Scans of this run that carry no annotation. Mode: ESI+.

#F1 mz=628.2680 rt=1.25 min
<mz_values>111.0490 163.1018 169.0495 169.0868 187.0958 187.1082 188.1026 191.0719 194.0817 209.0794 238.0731 256.0825 257.0847 268.1239 278.1029 296.1120 329.0960 337.1299 355.1505 380.1786 385.1012 394.1892 395.1790 420.2075 424.1604 442.1722 443.1802 464.1864 482.2057 500.2129 524.2573 525.2300 541.2452 610.2659 611.2587 628.2737</mz_values>
<intensity_values>604 94 110 177 94 125 83 141 300 177 251 829 103 85 261 92 90 235 539 92 214 96 826 87 259 999 212 154 358 194 192 94 183 186 130 561</intensity_values>

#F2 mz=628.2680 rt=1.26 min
<mz_values>99.0487 101.0678 111.0488 129.0603 131.0856 141.0630 169.0927 187.0971 193.0537 196.1030 201.0223 205.1055 206.0368 227.0915 227.1316 234.1115 239.0766 243.1790 256.0858 264.3107 274.1465 337.1271 343.1610 343.3033 355.1372 380.1784 385.1003 395.1905 424.1567 442.1681 443.1781 466.7888 482.1997 611.2552 622.1956 628.2654</mz_values>
<intensity_values>111 120 304 114 120 132 157 291 118 118 86 89 148 100 104 136 118 182 879 141 98 170 145 89 999 173 368 201 188 495 281 95 204 86 116 723</intensity_values>

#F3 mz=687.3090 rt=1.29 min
<mz_values>243.1020 301.0560 303.0731 304.0771 389.2111 391.2284 407.2227 408.2275 409.2391 410.2436 521.1732 669.2941 670.2932 671.2895 687.3054</mz_values>
<intensity_values>28 98 999 72 36 22 441 76 159 30 62 248 57 21 270</intensity_values>

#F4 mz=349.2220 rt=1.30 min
<mz_values>77.0405 79.0584 91.0558 93.0715 103.0580 105.0718 115.0602 128.0662 129.0729 130.0762 131.0901 141.0750 142.0811 143.0895 152.0662 153.0736 155.0882 156.0984 165.0725 166.0796 167.0886 168.0969 169.1065 179.0934 181.1058 182.1116 183.1168 190.0826 193.1074 194.1052 195.1216 203.0869 207.1180 209.1359 223.1526 237.1762</mz_values>
<intensity_values>152 150 612 313 220 323 422 536 812 232 412 999 219 544 321 489 746 178 560 356 927 473 329 355 350 315 245 263 243 190 254 221 181 221 191 137</intensity_values>

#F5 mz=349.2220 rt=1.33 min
<mz_values>79.0580 91.0588 103.0525 105.0726 115.0600 117.0696 128.0669 129.0748 130.0786 131.0933 131.1707 141.0730 142.0795 143.0903 152.0649 153.0733 154.0805 155.0899 156.0961 165.0729 166.0847 167.0909 168.0952 169.1006 170.1124 178.0797 179.0882 180.0989 181.1069 182.1127 183.1180 193.1059 205.1037 207.1195 209.1367 239.9721</mz_values>
<intensity_values>274 690 203 662 457 394 712 863 201 302 186 999 255 473 195 444 371 772 184 638 594 993 439 419 268 247 446 323 594 340 240 345 200 444 558 250</intensity_values>

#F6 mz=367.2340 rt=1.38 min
<mz_values>79.0571 91.0578 93.0733 95.0878 105.0718 115.0576 117.0730 119.0893 128.0643 129.0717 131.0894 141.0722 142.0792 143.0910 145.1059 152.0674 153.0745 154.0795 155.0881 156.0943 157.1029 165.0744 166.0833 167.0887 168.0985 169.1057 178.0796 179.0917 181.1057 183.1177 185.0951 193.1049 197.1361 207.1207 221.1365 223.1521</mz_values>
<intensity_values>160 999 137 152 530 425 454 140 339 779 416 438 190 259 297 153 245 397 739 159 191 290 278 699 139 325 205 182 317 254 166 214 135 148 143 164</intensity_values>

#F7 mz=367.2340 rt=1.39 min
<mz_values>77.0429 79.0561 91.0570 93.0727 95.0895 97.0320 103.0577 105.0740 107.0890 115.0565 117.0746 128.0644 129.0720 130.0797 131.0888 133.1037 141.0716 142.0800 143.0884 153.0742 154.0785 155.0884 156.0966 157.1039 165.0738 167.0906 168.0962 169.1035 178.0834 179.0912 181.1025 182.1134 191.0900 192.0963 193.1070 207.1199</mz_values>
<intensity_values>324 286 721 186 284 200 213 850 255 389 586 361 939 318 490 172 999 198 498 425 303 837 240 285 528 944 243 568 249 237 518 373 210 196 207 301</intensity_values>

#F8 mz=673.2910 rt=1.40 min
<mz_values>143.0896 165.0766 173.0603 174.0226 180.1031 188.0176 201.0390 201.0566 203.0588 213.0974 219.1148 234.1241 241.0698 241.0893 245.1124 276.0487 288.1072 320.1952 379.1782 380.1911 389.2162 390.2111 391.2319 392.2300 407.2254 441.2572 451.2506 500.3223 558.3370 559.3497 569.2853 570.2789 571.3010 572.2805 576.2937 596.7486</mz_values>
<intensity_values>29 32 42 28 28 63 69 67 171 75 99 37 33 53 29 30 28 55 44 55 267 52 393 257 87 51 29 34 28 37 999 373 82 29 29 30</intensity_values>

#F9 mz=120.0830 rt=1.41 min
<mz_values>77.0414 91.0578 92.0616 93.0715 102.0498 102.0571 103.0570 104.0608 117.0609 118.0691 118.1488</mz_values>
<intensity_values>999 230 31 26 95 21 354 44 30 46 26</intensity_values>

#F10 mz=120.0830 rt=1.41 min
<mz_values>63.0857 77.0415 78.0453 91.0576 92.0274 93.0631 102.0494 103.0577 104.0594 105.0675 120.0821</mz_values>
<intensity_values>24 999 83 417 38 46 81 478 48 22 52</intensity_values>

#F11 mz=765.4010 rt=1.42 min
<mz_values>316.1398 330.1679 380.2242 432.2021 448.2348 450.2164 451.2203 492.2263 540.3004 541.2938 542.2802 543.2819 544.2892 584.2870 603.3560 673.3377 674.3415 675.3345 747.3936 765.4037</mz_values>
<intensity_values>24 39 79 31 41 414 62 95 39 21 999 256 29 64 24 188 56 20 57 431</intensity_values>

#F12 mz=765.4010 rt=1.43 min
<mz_values>288.1604 380.2230 432.2038 448.2335 450.2149 451.2180 492.2262 511.2810 540.2975 542.2787 543.2825 544.2866 584.2907 673.3375 674.3452 747.3859 765.4005</mz_values>
<intensity_values>20 66 25 38 369 71 70 26 41 999 214 45 39 191 43 40 477</intensity_values>

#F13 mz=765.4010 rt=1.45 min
<mz_values>316.1401 380.2265 422.2199 432.1987 435.2319 448.2321 450.2155 451.2222 492.2284 493.2319 540.2960 542.2787 543.2817 544.2893 584.2941 603.3527 655.3239 673.3368 674.3389 675.3498 747.3934 765.4012</mz_values>
<intensity_values>30 65 42 27 22 22 388 74 64 35 41 999 230 49 52 23 20 226 62 23 37 530</intensity_values>

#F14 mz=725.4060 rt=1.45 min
<mz_values>91.0568 105.0721 110.0636 119.0876 121.0702 122.0654 131.0878 133.1055 136.1134 143.0843 145.1057 157.1057 159.0850 159.1188 168.0957 172.1164 174.0954 181.1049 182.1210 188.1103 195.1181 197.1348 200.1133 208.1273 209.1349 214.1257 223.1495 228.1445 251.1479 252.1490 260.1353 264.1415 272.1305 284.1280 432.2610 449.2855</mz_values>
<intensity_values>182 134 143 234 162 270 280 144 157 144 232 189 280 167 147 327 199 399 999 153 212 151 129 129 230 187 408 187 527 146 356 160 219 141 174 230</intensity_values>

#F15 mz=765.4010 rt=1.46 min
<mz_values>102.0485 169.0489 204.0993 288.1584 380.2244 406.2019 432.1964 448.2350 450.2176 451.2215 452.2274 466.2488 492.2327 493.2311 540.2995 541.3024 542.2798 543.2817 544.2967 584.2877 602.2963 603.3542 673.3416 674.3434 747.3883 765.4042</mz_values>
<intensity_values>22 21 23 23 59 23 40 58 401 100 20 21 52 22 67 26 999 224 93 59 30 26 139 52 34 518</intensity_values>

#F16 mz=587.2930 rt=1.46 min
<mz_values>81.0722 82.0693 91.0506 111.0495 129.0705 134.0317 143.0288 147.0466 148.0500 157.0483 158.0622 169.0486 201.0411 203.0571 213.0977 217.1228 241.0868 243.1034 259.0987 260.1012 313.1828 314.1844 329.1750 351.2470 407.2255 408.2281 409.2427 410.2425 411.2472 421.1531 422.1541 425.2397 426.2417 475.2346 584.9314 587.2903</mz_values>
<intensity_values>8 9 14 10 10 11 14 40 10 10 15 8 10 93 17 32 58 47 59 8 233 37 10 9 230 90 143 8 11 331 39 19 13 18 11 999</intensity_values>

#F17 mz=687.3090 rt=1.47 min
<mz_values>121.0625 126.0330 131.0871 136.1092 142.0609 155.0852 175.0719 195.1211 202.0516 203.0549 213.0904 258.2232 303.0718 304.0798 347.1770 363.1934 364.1914 388.1027 389.2001 389.2247 391.2383 392.2322 407.2232 408.2251 409.2255 409.2442 409.2931 414.7229 417.8184 450.1873 569.2817 570.2300 570.2842 581.2955 669.3062 687.3060</mz_values>
<intensity_values>186 72 64 54 49 63 55 71 60 219 58 52 854 262 78 104 62 60 213 55 78 62 999 247 217 62 70 52 49 74 491 95 175 67 161 95</intensity_values>

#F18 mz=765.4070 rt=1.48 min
<mz_values>153.0119 194.1129 201.0430 204.0917 206.1184 288.1553 316.1389 351.2327 380.2239 422.2320 432.2055 448.2432 450.2152 450.2567 451.2233 452.2354 492.2281 542.2807 543.2875 544.2917 556.2804 584.2922 585.3279 603.3469 629.3639 673.3377 674.3416 675.3592 704.3904 747.3857 747.4270 748.3792 765.4026</mz_values>
<intensity_values>23 31 23 55 26 43 24 23 86 66 35 68 404 29 53 61 72 999 237 327 25 46 35 54 21 106 54 31 21 69 33 42 464</intensity_values>

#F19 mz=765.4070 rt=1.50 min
<mz_values>123.0450 128.0486 288.1687 307.1941 343.3572 366.1621 370.1544 380.2310 421.2589 422.2217 435.2361 437.2433 450.2138 451.2220 452.2218 491.2143 540.2650 540.3075 541.2810 541.3621 542.2793 542.3533 543.2866 543.3316 544.2979 556.2786 584.2693 586.3004 603.3461 618.3246 656.3142 673.3434 674.3508 675.3562 747.4123 765.4007</mz_values>
<intensity_values>45 57 63 38 34 39 32 255 35 45 91 38 609 113 66 57 35 41 32 58 999 34 309 32 486 64 98 55 57 55 54 152 93 58 41 587</intensity_values>

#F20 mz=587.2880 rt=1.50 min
<mz_values>67.0577 116.0859 133.1214 169.0998 203.0543 214.0592 217.1221 229.0758 231.1014 232.1246 259.1011 259.1330 261.0168 266.0159 313.1822 314.1833 381.1966 381.2281 382.2458 388.0496 407.2338 408.2153 408.2376 409.2470 410.2455 421.1623 422.1585 459.2502 475.2128 492.1411 516.7648 517.7541 525.0229 543.2737 570.3202 587.2927</mz_values>
<intensity_values>88 46 38 39 125 35 119 35 48 39 97 119 42 40 155 60 39 41 53 38 238 85 96 62 62 264 35 69 67 39 69 38 38 54 58 999</intensity_values>

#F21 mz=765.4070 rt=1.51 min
<mz_values>115.0867 204.0974 226.1215 236.1377 288.1677 323.1637 378.2356 380.2229 381.2301 382.1759 394.2762 422.2364 449.2428 450.2200 451.2239 460.2255 473.2410 476.2912 493.2375 511.2885 542.2783 543.2802 544.2916 584.2932 585.3209 585.3638 587.3358 603.3481 606.3701 611.3387 632.3942 673.3362 674.3491 675.3495 703.4053 765.4034</mz_values>
<intensity_values>58 42 36 39 171 42 84 140 93 71 72 35 59 351 70 37 41 45 57 78 999 208 354 126 66 50 56 382 95 64 52 162 50 56 35 268</intensity_values>

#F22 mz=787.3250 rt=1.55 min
<mz_values>70.0679 115.0880 141.0192 185.1323 204.0851 214.1427 224.1531 230.0939 267.0504 272.1643 285.0643 285.1752 286.0686 286.0907 301.0509 303.0701 304.0782 340.1619 348.2211 363.2003 389.2151 391.2469 403.0901 404.0826 407.2289 408.2250 427.1266 522.2795 537.2470 569.2731 592.2459 642.3723 651.2932 669.2985 670.3002 671.3221</mz_values>
<intensity_values>38 39 41 94 56 27 28 24 46 49 999 55 96 49 79 542 39 49 30 50 104 32 532 35 520 75 26 38 25 114 34 79 108 385 167 41</intensity_values>

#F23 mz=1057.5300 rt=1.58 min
<mz_values>511.1720 539.2633 559.2167 564.3670 565.3473 689.7962 701.7587 744.4036 749.5707 763.3866 778.3867 797.4280 823.4650 864.3527 865.3280 889.2619 942.4949 944.5067 978.5091 1012.5269 1013.4827 1016.1915 1027.4954 1027.5292 1028.5013 1029.5052 1029.5487 1030.5341 1039.5068 1039.5870 1039.7062 1040.3247 1040.4885 1041.4989 1042.4260 1057.5255</mz_values>
<intensity_values>16 31 13 19 15 13 14 16 14 19 13 15 14 16 23 14 15 22 14 15 39 23 29 14 32 46 50 15 39 24 14 14 66 18 14 999</intensity_values>

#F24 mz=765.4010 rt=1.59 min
<mz_values>97.0244 176.9532 229.0813 246.1104 251.1523 280.1392 316.1474 380.2199 382.1814 406.1772 422.2135 423.2435 446.2191 450.2109 450.3682 451.2320 462.2127 471.2705 472.2420 492.2298 493.2243 516.2956 540.2976 542.2789 543.2878 544.2953 584.3007 585.2463 585.2944 603.3539 655.3276 673.3530 674.3540 747.3853 748.4124 765.4107</mz_values>
<intensity_values>28 39 31 28 40 31 54 109 82 42 52 30 54 322 44 29 48 36 29 30 29 61 62 999 299 68 29 30 31 96 81 93 107 43 57 506</intensity_values>

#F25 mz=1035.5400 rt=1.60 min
<mz_values>102.0568 136.0804 157.0664 198.2257 199.2317 202.0938 218.8322 223.2101 240.1029 278.1185 309.2592 323.2637 351.1337 351.2742 355.1369 410.3038 421.1537 437.3195 455.2891 456.3123 466.3443 482.3015 504.1747 507.3279 521.3210 527.1964 542.3633 618.3753 636.3683 637.3709 661.3885 663.4529 740.4028 741.4321 871.4241 1001.5256</mz_values>
<intensity_values>161 736 306 999 375 158 183 161 306 600 319 279 254 274 212 368 178 207 167 259 187 243 203 152 299 174 227 152 161 227 155 152 163 174 185 196</intensity_values>

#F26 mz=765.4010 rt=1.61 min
<mz_values>288.1660 316.1466 330.1107 380.2263 392.1861 406.2055 407.1868 422.2231 446.2202 448.2502 450.2155 451.2152 464.2390 472.2472 492.2251 493.2207 509.2564 512.2900 540.2963 542.2776 543.2795 544.2879 584.2798 585.3438 603.3329 629.3497 655.2961 655.3401 673.3339 674.3433 703.4050 747.3835 748.3824 765.3976</mz_values>
<intensity_values>57 37 25 99 40 33 29 39 28 45 414 73 21 22 83 20 46 29 109 999 327 29 45 25 28 22 24 28 217 70 21 79 22 485</intensity_values>

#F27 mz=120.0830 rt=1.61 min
<mz_values>63.0295 65.0364 67.0537 77.0424 78.0370 91.0599 92.0651 93.0602 93.0765 102.0494 103.0564 104.0561 115.0588</mz_values>
<intensity_values>43 81 127 999 129 304 112 64 62 94 401 41 41</intensity_values>

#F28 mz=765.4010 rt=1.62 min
<mz_values>103.0552 164.1021 186.0486 206.1199 288.1613 298.1302 370.1510 380.2256 422.2242 432.2093 444.2068 446.2229 447.2261 448.2316 450.2156 451.2141 462.6985 472.2322 483.3686 493.2143 511.2895 540.2996 541.3164 542.2790 543.2830 544.2825 566.2824 584.2783 585.2788 585.3036 629.3419 655.3098 673.3400 674.3340 748.3796 765.4061</mz_values>
<intensity_values>42 28 41 42 26 28 45 106 49 90 21 33 34 54 373 83 27 25 28 20 40 89 38 999 390 54 48 47 56 31 36 51 239 71 21 564</intensity_values>

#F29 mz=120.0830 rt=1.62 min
<mz_values>65.0433 77.0410 78.0375 78.0465 91.0577 92.0598 93.0635 93.0763 102.0561 103.0568 115.0588 118.0685</mz_values>
<intensity_values>35 999 76 58 321 26 25 51 26 447 25 26</intensity_values>

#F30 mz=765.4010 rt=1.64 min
<mz_values>186.0600 288.1655 380.2227 392.1791 396.2116 398.1779 408.2176 430.0211 430.2331 432.2140 446.2242 446.2473 447.2104 449.2424 450.2162 451.2111 452.2287 452.2593 460.2539 492.2244 499.2574 513.2807 540.3005 540.7140 542.2582 542.2843 543.2627 543.2887 543.3122 544.2692 544.2957 585.3447 665.3218 673.3361 674.3483 765.4022</mz_values>
<intensity_values>26 78 70 32 30 44 78 30 88 29 29 41 54 47 336 49 50 44 35 41 41 29 36 32 159 999 37 93 29 66 63 73 29 290 66 487</intensity_values>

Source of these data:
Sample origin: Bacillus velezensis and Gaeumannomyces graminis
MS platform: Xevo G2 Q-Tof
Preparation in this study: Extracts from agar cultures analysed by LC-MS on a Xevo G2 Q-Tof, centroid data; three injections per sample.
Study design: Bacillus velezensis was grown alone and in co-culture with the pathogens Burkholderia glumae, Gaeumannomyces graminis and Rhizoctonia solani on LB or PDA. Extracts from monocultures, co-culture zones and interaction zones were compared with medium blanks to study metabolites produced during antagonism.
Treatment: co-culture with G. graminis
Setting: co-culture zone, B. velezensis side
Data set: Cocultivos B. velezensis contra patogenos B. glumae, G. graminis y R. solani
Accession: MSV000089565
